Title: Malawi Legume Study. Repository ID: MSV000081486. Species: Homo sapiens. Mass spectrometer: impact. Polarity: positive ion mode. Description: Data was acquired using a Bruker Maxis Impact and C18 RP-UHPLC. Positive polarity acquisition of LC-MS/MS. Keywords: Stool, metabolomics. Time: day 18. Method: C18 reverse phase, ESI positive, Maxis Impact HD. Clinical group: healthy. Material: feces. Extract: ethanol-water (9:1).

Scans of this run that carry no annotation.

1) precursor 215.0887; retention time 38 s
116.070[7],144.104[8],147.020[8],165.084[8],168.036[11],169.055[9],174.991[7],206.024[10],207.020[7],215.088[100]

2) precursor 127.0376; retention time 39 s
81.037[10],84.959[71],99.048[11],102.948[6],108.041[9],114.023[7],120.995[13],127.038[100]

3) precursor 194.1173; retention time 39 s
108.959[9],128.967[10],135.043[49],139.066[9],152.084[9],163.035[9],171.089[12],179.117[14],182.035[8],194.116[100]

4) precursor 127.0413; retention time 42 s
79.052[13],82.014[12],84.960[100],85.960[9],86.950[9],102.965[32],108.046[12],120.998[9]

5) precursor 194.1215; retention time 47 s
95.061[53],120.044[55],132.043[73],135.040[78],136.922[48],137.098[63],152.101[53],172.023[75],179.003[90],185.011[100]

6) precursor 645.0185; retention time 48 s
187.947[69],366.123[56],383.367[71],409.436[75],477.123[63],488.915[69],491.265[73],492.023[58],494.601[90],645.018[100]

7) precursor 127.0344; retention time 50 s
84.958[100],86.956[17],98.030[7],100.049[9],102.969[26],108.043[8],109.030[17],120.981[37]

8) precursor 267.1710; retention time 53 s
137.060[28],145.007[11],218.121[8],223.010[9],225.039[12],231.994[10],238.912[9],250.147[15],251.145[12],267.168[100]

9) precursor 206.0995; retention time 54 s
115.054[7],132.079[10],143.073[6],144.080[14],146.060[31],159.093[18],170.065[8],171.067[8],188.071[100],189.073[6]

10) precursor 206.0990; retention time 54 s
118.063[13],132.077[5],144.080[15],146.060[54],147.062[6],159.093[7],170.058[8],188.071[100],189.074[11]

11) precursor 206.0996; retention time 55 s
118.064[8],142.064[6],144.080[14],146.060[28],147.062[6],159.092[8],170.063[11],188.072[100],189.073[9]

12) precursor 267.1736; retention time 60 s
95.086[9],131.057[10],137.061[81],138.062[9],152.982[7],179.074[16],250.145[69],251.150[23],252.161[8],267.174[100]

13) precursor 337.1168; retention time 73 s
99.075[82],167.898[76],178.901[79],188.078[79],203.027[73],251.059[82],273.085[97],274.929[100],313.942[76],318.833[97]

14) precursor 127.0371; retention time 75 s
83.088[7],84.958[33],85.964[6],102.971[11],117.961[5],127.040[100]

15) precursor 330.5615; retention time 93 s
149.060[21],162.056[100],163.058[15],190.048[23],202.021[16],208.060[35],210.045[29],254.036[15],282.029[72],300.039[19]

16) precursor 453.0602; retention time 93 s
208.060[19],210.047[19],238.040[34],256.042[16],264.021[13],273.027[16],282.029[100],283.047[14],300.037[36],453.057[33]

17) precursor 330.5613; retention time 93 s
149.062[10],162.054[100],163.055[15],190.052[19],208.063[51],209.044[10],210.050[15],238.043[13],282.031[49],300.033[18]

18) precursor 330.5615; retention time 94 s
162.055[100],190.047[34],208.062[42],228.053[24],238.038[43],254.035[25],256.051[35],264.018[29],282.029[84],300.043[32]

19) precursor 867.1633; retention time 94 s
202.015[15],264.019[47],282.029[89],453.061[100],454.065[47],471.062[47],472.043[22],473.089[19],660.114[49],661.111[17]

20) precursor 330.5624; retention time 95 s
162.056[100],163.059[16],190.052[13],208.060[39],210.046[12],220.032[16],238.039[14],264.018[17],282.027[56],300.044[18]

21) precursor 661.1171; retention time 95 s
162.053[18],208.060[19],264.018[31],273.026[11],282.029[49],283.034[23],453.061[100],454.068[22],471.070[65],472.072[11]

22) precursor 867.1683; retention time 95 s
246.008[20],264.023[31],282.028[85],283.019[13],300.048[20],453.059[100],454.062[30],471.070[51],660.111[59],661.111[21]

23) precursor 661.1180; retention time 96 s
162.056[12],208.059[21],220.027[16],246.009[16],264.019[37],282.028[95],283.028[12],453.062[100],454.065[31],471.070[43]

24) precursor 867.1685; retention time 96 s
246.004[9],264.018[21],282.030[40],453.060[100],454.060[9],471.072[39],472.057[5],555.500[6],660.112[18],661.121[10]

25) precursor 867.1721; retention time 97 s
264.018[17],282.028[18],453.061[100],454.065[20],457.064[9],471.078[71],472.066[9],485.093[8],660.110[88],661.120[10]

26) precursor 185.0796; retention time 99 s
137.030[6],142.021[6],151.025[8],160.028[5],162.032[100],164.029[4],171.036[21]

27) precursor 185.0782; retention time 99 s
143.995[4],151.023[7],153.027[17],162.032[100],171.035[29]

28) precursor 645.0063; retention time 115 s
269.036[63],310.907[93],419.271[72],449.007[76],474.998[63],482.952[100],545.446[76],560.482[70],571.625[59],593.174[65]

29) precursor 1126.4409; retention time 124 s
138.054[86],168.066[92],169.076[13],189.077[14],284.108[31],302.123[100],303.123[29],320.137[57],448.184[16],466.193[13]

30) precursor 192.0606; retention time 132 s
128.050[6],132.043[7],146.060[100],147.062[15],174.055[32]

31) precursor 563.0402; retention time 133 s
116.030[4],247.008[5],271.035[13],278.068[4],278.116[5],293.015[100],294.018[31],311.017[8],334.049[5],393.457[5]

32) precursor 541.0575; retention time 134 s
156.010[55],158.005[8],219.027[6],261.060[4],271.033[100],272.034[13],273.036[11],326.992[6],472.921[4]

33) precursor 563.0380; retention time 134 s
156.010[9],271.027[5],293.015[100],294.015[16],295.011[13],311.021[7],363.016[5]

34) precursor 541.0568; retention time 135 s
156.012[54],271.031[100],272.027[26],273.029[29],380.318[8],388.260[6],397.127[6],464.990[7],481.344[6],536.517[6]

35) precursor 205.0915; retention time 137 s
119.010[1],135.053[1],139.052[2],161.066[16],163.026[6],174.071[2],181.040[3],183.077[20],190.051[1],205.092[100]

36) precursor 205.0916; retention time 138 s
126.045[2],139.051[6],145.016[2],148.055[2],161.065[17],163.029[8],181.039[3],183.080[19],189.045[2],205.091[100]

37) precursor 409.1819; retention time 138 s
100.113[3],162.836[4],209.930[4],349.187[12],358.940[4],361.115[4],380.146[4],384.055[4],407.189[45],409.183[100]

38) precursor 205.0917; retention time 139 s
104.033[2],139.049[2],145.015[2],148.018[2],148.060[5],161.065[15],181.040[3],183.080[16],189.043[3],205.092[100]

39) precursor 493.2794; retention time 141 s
129.141[8],213.178[5],229.199[6],243.937[4],251.067[18],265.085[8],376.199[5],419.199[4],463.828[4],493.279[100]

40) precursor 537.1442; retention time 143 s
127.917[13],205.017[53],223.029[93],224.033[19],241.038[100],259.051[13],371.083[63],372.088[19],389.093[72],390.090[27]

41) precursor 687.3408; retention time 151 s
339.799[10],342.033[9],413.057[9],419.118[13],442.457[10],476.818[11],479.089[10],525.286[25],642.080[9],687.342[100]

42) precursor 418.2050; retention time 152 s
123.044[26],141.127[5],165.052[24],236.129[100],253.156[51],254.156[14],339.096[6],391.024[5],416.141[7],418.205[38]

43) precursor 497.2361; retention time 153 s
155.116[2],266.088[3],322.137[2],477.244[2],493.275[2],494.216[2],494.288[15],495.254[8],495.297[5],497.234[100]

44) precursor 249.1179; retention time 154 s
161.064[5],163.028[2],181.038[2],183.078[3],189.046[2],205.092[3],207.056[5],227.105[12],233.070[4],249.117[100]

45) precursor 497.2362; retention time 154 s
85.099[3],267.879[3],297.235[3],299.942[3],327.110[3],343.855[3],494.284[9],495.242[28],495.294[5],497.235[100]

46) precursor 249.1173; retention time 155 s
161.067[8],163.028[6],183.079[7],190.153[2],196.083[3],205.092[9],207.054[11],227.105[16],228.100[2],249.118[100]

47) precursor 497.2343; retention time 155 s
147.045[5],265.083[6],285.999[5],363.113[4],437.237[9],494.283[12],495.243[100],495.296[20],497.236[42]

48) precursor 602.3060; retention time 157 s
147.047[21],150.097[7],206.119[17],277.193[12],294.218[11],372.230[11],518.260[11],548.285[8],584.304[8],602.307[100]

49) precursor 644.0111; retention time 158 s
174.961[8],263.036[9],379.769[8],412.053[9],441.460[8],470.795[8],476.938[12],571.317[9],640.989[18],644.011[100]

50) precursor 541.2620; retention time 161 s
142.087[3],373.087[3],401.021[4],461.995[3],472.426[4],481.264[4],482.184[3],518.939[3],539.265[26],541.260[100]

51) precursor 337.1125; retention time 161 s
148.115[100],205.097[79],241.034[34],269.063[33],269.940[37],291.967[37],299.049[55],315.114[34],327.060[36],328.168[33]

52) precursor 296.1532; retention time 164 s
120.046[4],155.147[3],190.046[3],211.059[4],252.086[5],259.723[4],280.142[4],294.143[10],294.219[4],296.153[100]

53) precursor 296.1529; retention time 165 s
120.047[6],129.056[4],158.931[4],206.120[8],252.079[5],255.073[5],277.195[4],293.147[4],294.147[16],296.155[100]

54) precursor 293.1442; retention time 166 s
147.044[7],148.044[2],196.086[3],207.053[5],249.120[3],251.081[4],271.130[14],277.094[3],277.190[3],293.144[100]

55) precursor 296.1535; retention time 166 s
139.053[7],147.042[22],178.045[8],206.118[8],251.071[7],263.332[8],280.144[14],294.142[10],294.231[13],296.155[100]

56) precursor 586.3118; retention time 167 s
147.044[22],164.107[29],206.119[29],218.139[13],386.240[19],440.261[15],532.280[58],533.282[18],583.302[18],586.311[100]

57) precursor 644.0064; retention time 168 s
225.126[12],259.982[11],388.674[12],422.896[15],515.591[14],534.518[12],602.027[14],642.274[19],642.385[18],644.016[100]

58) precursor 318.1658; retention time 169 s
89.059[1],120.048[1],129.051[2],195.064[1],211.047[1],243.097[1],294.134[1],305.934[1],316.160[5],318.166[100]

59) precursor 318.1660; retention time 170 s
122.073[3],144.076[2],146.995[2],161.928[2],217.175[3],219.031[3],280.085[4],316.005[3],316.156[9],318.165[100]

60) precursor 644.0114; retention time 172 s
164.060[11],257.047[15],312.971[11],398.038[11],442.004[11],493.086[11],595.137[12],605.523[10],634.696[11],644.013[100]

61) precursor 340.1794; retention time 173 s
120.042[1],177.116[1],210.992[1],265.902[1],274.005[1],322.001[1],338.106[4],338.167[2],338.676[1],340.179[100]

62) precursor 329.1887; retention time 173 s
89.060[100],133.086[37],144.079[35],153.080[12],166.091[68],175.096[14],177.114[24],188.103[29],199.092[10],283.176[14]

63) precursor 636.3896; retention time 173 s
87.042[11],89.059[90],133.086[100],175.098[7],177.112[69],195.127[8],221.137[26],265.169[9],309.195[11],636.387[43]

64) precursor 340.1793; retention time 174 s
89.059[1],133.086[1],144.084[1],183.085[1],251.085[1],329.690[1],338.107[2],338.174[3],338.671[1],340.179[100]

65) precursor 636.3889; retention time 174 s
87.046[8],89.059[100],133.086[83],175.100[9],177.111[56],178.116[10],221.140[10],309.190[6],591.363[7],636.389[37]

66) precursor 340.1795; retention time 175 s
143.085[1],210.122[1],255.106[1],337.675[1],338.009[1],338.071[1],338.111[2],338.169[1],338.676[2],340.180[100]

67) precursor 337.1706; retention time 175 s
89.058[13],164.071[6],182.080[17],225.066[9],227.104[7],232.129[7],240.113[6],292.126[5],315.155[7],337.171[100]

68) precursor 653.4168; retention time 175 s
89.059[98],133.087[50],177.115[46],337.103[41],366.156[29],390.261[32],430.912[29],635.378[73],636.384[88],653.424[100]

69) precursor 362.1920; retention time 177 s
133.085[1],188.104[1],210.121[1],222.006[1],247.946[1],296.990[1],359.184[2],359.681[1],360.186[3],362.192[100]

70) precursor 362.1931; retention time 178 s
133.090[4],166.095[2],176.076[3],248.141[2],305.832[2],340.206[2],352.940[2],359.686[2],360.183[7],362.193[100]

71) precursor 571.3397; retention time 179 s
133.089[7],148.112[100],149.117[13],287.174[5],551.322[19],552.319[6],569.331[57]

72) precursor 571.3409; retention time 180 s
133.088[7],148.112[100],149.116[15],287.172[5],400.258[10],551.318[18],552.315[4],569.333[52]

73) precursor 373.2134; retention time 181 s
80.053[16],89.060[100],133.083[19],144.077[27],166.091[58],177.112[17],188.106[18],211.120[14],217.101[15],353.213[12]

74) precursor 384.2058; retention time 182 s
89.059[2],133.087[4],190.997[4],205.133[5],284.061[2],331.216[2],341.250[2],381.694[6],382.195[5],384.205[100]

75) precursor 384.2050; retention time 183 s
120.034[9],203.039[9],260.131[15],261.125[10],299.012[9],303.187[14],311.252[10],351.029[11],382.203[9],384.204[100]

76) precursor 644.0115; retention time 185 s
263.148[7],281.941[7],384.168[9],443.380[8],553.198[7],580.712[9],583.888[9],602.024[9],641.343[13],644.015[100]

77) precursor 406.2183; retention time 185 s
89.056[4],153.082[4],159.084[4],238.053[5],314.989[4],324.958[5],339.221[5],395.225[4],403.714[8],406.217[100]

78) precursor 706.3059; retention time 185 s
230.119[5],437.230[6],508.487[5],523.272[12],524.276[6],544.177[5],622.022[5],644.016[20],703.740[5],706.303[100]

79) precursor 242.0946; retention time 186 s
123.045[6],137.060[30],150.072[6],160.990[6],175.000[6],192.055[7],197.012[17],220.010[7],238.039[7],242.093[100]

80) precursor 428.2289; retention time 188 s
133.087[22],163.029[18],166.088[21],336.179[10],374.245[11],375.996[11],417.132[10],426.203[9],426.226[10],428.232[100]

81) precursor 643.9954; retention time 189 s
137.060[86],237.056[100],336.989[69],411.724[63],561.541[73],586.239[57],594.980[80],602.031[59],604.122[65],613.695[57]

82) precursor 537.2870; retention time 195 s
99.118[12],104.053[13],130.074[11],210.927[13],242.084[11],337.126[11],389.065[11],426.722[11],473.138[20],537.291[100]

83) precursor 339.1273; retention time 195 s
182.078[18],192.905[12],198.128[18],251.193[12],252.969[11],278.063[12],299.067[11],336.139[12],337.055[16],337.109[100]

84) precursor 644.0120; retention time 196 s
193.086[11],403.435[13],406.019[13],414.334[10],429.993[10],483.064[10],496.247[20],557.936[11],632.697[10],644.007[100]

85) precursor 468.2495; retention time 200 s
285.157[17],343.167[18],344.172[100],345.173[18],413.039[12],463.537[14],465.202[39],466.205[14],466.238[26],468.252[94]

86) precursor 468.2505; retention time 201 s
211.123[18],225.135[14],269.132[14],343.165[25],344.089[13],344.175[84],345.177[19],465.200[16],466.227[12],468.251[100]

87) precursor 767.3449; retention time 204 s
264.004[11],385.180[24],386.187[14],436.186[11],519.193[100],520.203[18],622.040[13],643.255[11],765.333[31],767.345[36]

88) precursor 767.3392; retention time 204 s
343.169[16],433.174[11],519.130[9],519.199[100],520.196[35],584.143[9],622.023[14],641.256[9],724.078[10],765.331[25]

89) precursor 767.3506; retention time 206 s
283.146[9],343.174[27],443.180[10],482.820[9],516.594[9],519.198[100],520.204[39],521.212[11],765.336[36],767.349[26]

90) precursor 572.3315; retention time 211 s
148.113[100],149.116[14],257.188[20],277.132[12],330.908[12],336.055[10],353.085[13],450.283[13],570.250[19],572.333[60]

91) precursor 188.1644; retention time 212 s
84.958[9],99.987[11],127.110[23],143.960[12],164.090[12],164.134[11],171.130[16],175.102[10],181.950[12],188.167[100]

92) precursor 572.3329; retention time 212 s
124.082[12],129.100[9],148.112[100],165.083[9],250.927[9],355.030[9],414.400[10],422.179[10],570.264[12],572.330[85]

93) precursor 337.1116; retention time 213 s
144.091[50],191.157[56],195.960[52],231.004[50],255.214[100],273.008[50],274.049[66],287.122[62],313.875[64],315.124[48]

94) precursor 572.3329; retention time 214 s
134.091[7],148.112[100],149.114[18],231.163[7],249.917[8],337.123[10],359.112[9],484.428[7],522.714[6],572.333[42]

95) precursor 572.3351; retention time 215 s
148.113[100],149.118[15],170.062[9],187.121[9],293.139[9],373.275[9],441.237[9],462.525[9],526.188[12],572.335[52]

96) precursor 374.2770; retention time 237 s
133.100[5],145.099[6],147.116[5],159.118[8],213.163[9],247.171[5],337.256[5],355.263[100],356.267[31],374.279[8]

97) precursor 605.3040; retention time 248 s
166.085[100],180.094[20],243.112[18],291.173[26],299.135[13],303.175[16],305.156[12],306.105[12],479.194[12],480.207[25]

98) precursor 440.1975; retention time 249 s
117.031[11],129.101[13],149.059[11],177.054[100],178.057[18],350.301[13],351.078[12],366.293[18],401.299[26],431.243[12]

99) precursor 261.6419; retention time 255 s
184.088[14],201.122[13],203.082[17],223.116[37],232.121[29],241.127[100],244.139[16],250.127[15],253.139[15],259.136[21]

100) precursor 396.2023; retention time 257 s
107.050[9],226.935[10],229.137[19],246.904[9],272.133[11],289.158[100],290.157[24],291.155[14],385.180[11],396.202[44]
